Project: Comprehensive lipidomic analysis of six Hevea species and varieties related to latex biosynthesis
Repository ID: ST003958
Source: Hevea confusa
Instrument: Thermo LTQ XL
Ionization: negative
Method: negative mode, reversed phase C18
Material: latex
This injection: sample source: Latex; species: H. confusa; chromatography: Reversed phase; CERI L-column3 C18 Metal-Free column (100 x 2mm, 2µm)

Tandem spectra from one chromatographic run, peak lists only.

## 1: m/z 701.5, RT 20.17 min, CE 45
# High [>50%]
283.3; 701.5
# Mid [15-50%]
281.2; 417.2; 419.3; 437.3; 699.5
# Low [<15%]
153.0; 209.0; 491.0

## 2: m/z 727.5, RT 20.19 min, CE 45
# High [>50%]
157.2; 207.8; 727.5
# Mid [15-50%]
132.2; 190.3; 284.8; 347.3; 351.1; 353.0; 390.5

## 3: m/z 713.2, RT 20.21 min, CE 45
# High [>50%]
713.2
# Mid [15-50%]
130.1; 184.4; 246.6; 303.2; 669.2

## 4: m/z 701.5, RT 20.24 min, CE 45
# High [>50%]
283.3; 701.5
# Mid [15-50%]
153.0; 281.3; 419.3; 437.3; 699.5
# Low [<15%]
158.8; 178.0; 446.5

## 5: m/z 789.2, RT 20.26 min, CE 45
# High [>50%]
789.2
# Mid [15-50%]
101.4; 121.4; 157.0; 217.1; 251.5; 316.7; 325.1; 437.9; 546.9

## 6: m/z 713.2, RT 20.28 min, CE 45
# High [>50%]
669.2; 713.2
# Mid [15-50%]
104.7; 133.8; 142.4; 189.2; 224.1; 271.3; 372.1; 495.1

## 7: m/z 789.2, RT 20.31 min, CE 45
# High [>50%]
789.2
# Mid [15-50%]
104.2; 161.9; 260.3; 262.0; 278.8; 287.4; 459.2; 485.8; 679.8

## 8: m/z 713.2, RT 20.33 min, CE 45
# High [>50%]
713.2
# Mid [15-50%]
139.4; 172.1; 233.8; 277.9; 289.2; 297.1; 311.8; 629.3; 662.2

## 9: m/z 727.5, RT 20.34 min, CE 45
# High [>50%]
101.7; 151.2; 156.7; 167.0; 203.4; 296.6; 325.3; 347.5; 405.1; 548.5

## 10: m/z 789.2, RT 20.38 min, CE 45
# High [>50%]
789.2
# Mid [15-50%]
102.9; 108.2; 126.0; 161.2; 183.5; 230.8; 231.2; 459.7; 590.5

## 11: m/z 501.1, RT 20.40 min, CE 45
# High [>50%]
501.1
# Mid [15-50%]
113.6; 119.3; 148.8; 163.7; 194.4; 213.2; 255.3; 260.6; 409.6

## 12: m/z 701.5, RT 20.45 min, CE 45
# High [>50%]
701.5
# Mid [15-50%]
173.7; 174.9; 283.3; 346.4; 376.2; 401.7; 453.5; 557.8; 699.5

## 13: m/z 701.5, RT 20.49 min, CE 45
# High [>50%]
699.5; 701.5
# Mid [15-50%]
105.9; 181.0; 281.2; 283.3; 379.8; 405.8; 419.3; 549.7

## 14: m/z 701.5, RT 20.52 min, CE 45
# High [>50%]
283.3; 701.5
# Mid [15-50%]
105.4; 107.3; 134.3; 164.5; 165.3; 281.2; 419.3; 699.5

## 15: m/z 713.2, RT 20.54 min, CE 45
# High [>50%]
669.2; 713.2
# Mid [15-50%]
118.8; 123.5; 159.6; 172.4; 236.4; 285.0; 455.8; 584.9

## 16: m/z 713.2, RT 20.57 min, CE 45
# High [>50%]
669.2; 713.2
# Mid [15-50%]
103.4; 120.5; 139.2; 154.3; 301.4; 479.0

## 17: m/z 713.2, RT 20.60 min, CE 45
# High [>50%]
713.2
# Mid [15-50%]
114.8; 234.4; 372.4; 467.9; 488.4; 572.9; 587.9; 669.2; 670.2

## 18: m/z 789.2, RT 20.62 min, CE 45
# High [>50%]
789.2
# Mid [15-50%]
105.0; 113.8; 167.7; 295.6; 330.0; 517.8; 532.6; 585.5; 775.5

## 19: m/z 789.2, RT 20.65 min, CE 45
# High [>50%]
789.2
# Mid [15-50%]
113.7; 141.2; 491.1
# Low [<15%]
100.3; 102.0; 111.1; 124.0; 213.5; 266.3

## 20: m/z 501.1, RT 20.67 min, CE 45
# High [>50%]
501.1
# Mid [15-50%]
106.6; 107.4; 140.0; 146.2; 161.2; 183.9; 261.5; 383.4

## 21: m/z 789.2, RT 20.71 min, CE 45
# High [>50%]
789.2
# Mid [15-50%]
106.0; 129.1; 137.4; 151.0; 198.0; 198.7; 227.2; 255.5; 293.6

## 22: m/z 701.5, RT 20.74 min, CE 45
# High [>50%]
283.3; 699.5; 701.5
# Mid [15-50%]
104.8; 174.2; 333.6; 344.4; 360.2; 419.3; 426.6

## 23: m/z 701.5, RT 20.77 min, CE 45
# High [>50%]
283.3; 701.5
# Mid [15-50%]
134.7; 139.2; 193.3; 220.2; 419.3; 556.3; 679.9; 699.5

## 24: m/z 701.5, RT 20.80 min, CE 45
# High [>50%]
699.5; 701.5
# Mid [15-50%]
109.4; 230.7; 281.2; 283.3; 286.9; 291.1; 515.5; 568.1

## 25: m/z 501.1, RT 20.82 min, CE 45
# High [>50%]
501.1
# Mid [15-50%]
107.5; 122.2; 128.0; 179.1; 270.0; 323.3; 344.0; 356.2; 439.4

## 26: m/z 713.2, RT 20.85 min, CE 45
# High [>50%]
713.2
# Mid [15-50%]
105.0; 129.6; 133.7; 199.4; 229.4; 271.3; 346.6; 575.7; 669.2

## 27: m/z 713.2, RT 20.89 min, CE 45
# High [>50%]
713.2
# Mid [15-50%]
114.0; 120.3; 125.8; 132.0; 157.3; 190.6; 401.3; 412.1; 669.2

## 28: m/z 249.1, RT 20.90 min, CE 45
# High [>50%]
101.8; 104.1; 132.4; 148.9; 153.3; 156.6; 165.7; 232.4

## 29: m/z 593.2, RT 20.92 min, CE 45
# High [>50%]
593.2
# Mid [15-50%]
104.6; 125.8; 132.6; 259.4; 261.8; 299.8; 314.8; 371.8; 388.8

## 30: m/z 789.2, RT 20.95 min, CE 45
# High [>50%]
789.2
# Mid [15-50%]
110.3; 258.9
# Low [<15%]
158.0; 207.8; 224.4; 235.8; 261.6; 447.5; 534.6
